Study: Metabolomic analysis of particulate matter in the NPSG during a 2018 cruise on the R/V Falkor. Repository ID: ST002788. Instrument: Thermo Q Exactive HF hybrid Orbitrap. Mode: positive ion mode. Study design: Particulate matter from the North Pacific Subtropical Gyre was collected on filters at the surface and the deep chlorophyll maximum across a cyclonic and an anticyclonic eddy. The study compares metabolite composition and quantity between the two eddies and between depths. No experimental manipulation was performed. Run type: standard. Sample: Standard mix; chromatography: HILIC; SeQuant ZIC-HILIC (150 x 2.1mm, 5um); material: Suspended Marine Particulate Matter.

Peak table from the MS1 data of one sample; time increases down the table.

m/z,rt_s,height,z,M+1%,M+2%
97.040,163,9.1e4,-,-,-
96.045,163,5.9e4,-,-,-
89.071,163,2.5e5,-,-,-
103.087,163,1.7e5,-,-,-
88.051,163,1.4e5,-,-,-
85.077,163,1.2e5,-,-,-
114.066,163,1.1e5,-,-,-
126.103,163,1.1e5,-,-,-
99.092,163,1.1e5,-,-,-
128.082,163,1.0e5,-,-,-
117.103,163,8.0e4,-,-,-
352.233,163,4.9e4,-,-,-
329.196,163,4.7e4,-,-,-
136.087,164,5.7e4,-,-,-
378.249,164,5.5e4,-,-,-
126.078,164,5.0e4,-,-,-
282.120,164,4.7e4,-,-,-
205.122,164,4.5e4,-,-,-
266.007,164,4.2e4,-,-,-
150.103,164,4.1e4,-,-,-
83.086,165,5.1e4,-,-,-
137.133,166,5.6e4,-,-,-
237.112,167,5.1e4,-,-,-
237.185,167,4.8e4,-,-,-
115.095,167,4.1e4,-,-,-
343.175,168,4.7e4,-,-,-
140.079,170,4.5e4,-,-,-
265.143,171,5.7e4,-,-,-
157.122,171,5.0e4,-,-,-
294.952,173,6.4e4,-,-,-
163.098,173,5.8e4,-,-,-
207.018,173,5.3e4,-,-,-
228.159,173,5.2e4,-,-,-
148.087,173,5.0e4,-,-,-
221.153,173,4.5e4,-,-,-
189.113,173,4.0e4,-,-,-
192.102,173,5.8e4,-,-,-
153.102,173,5.3e4,-,-,-
187.144,174,5.9e4,-,-,-
317.159,174,5.6e4,-,-,-
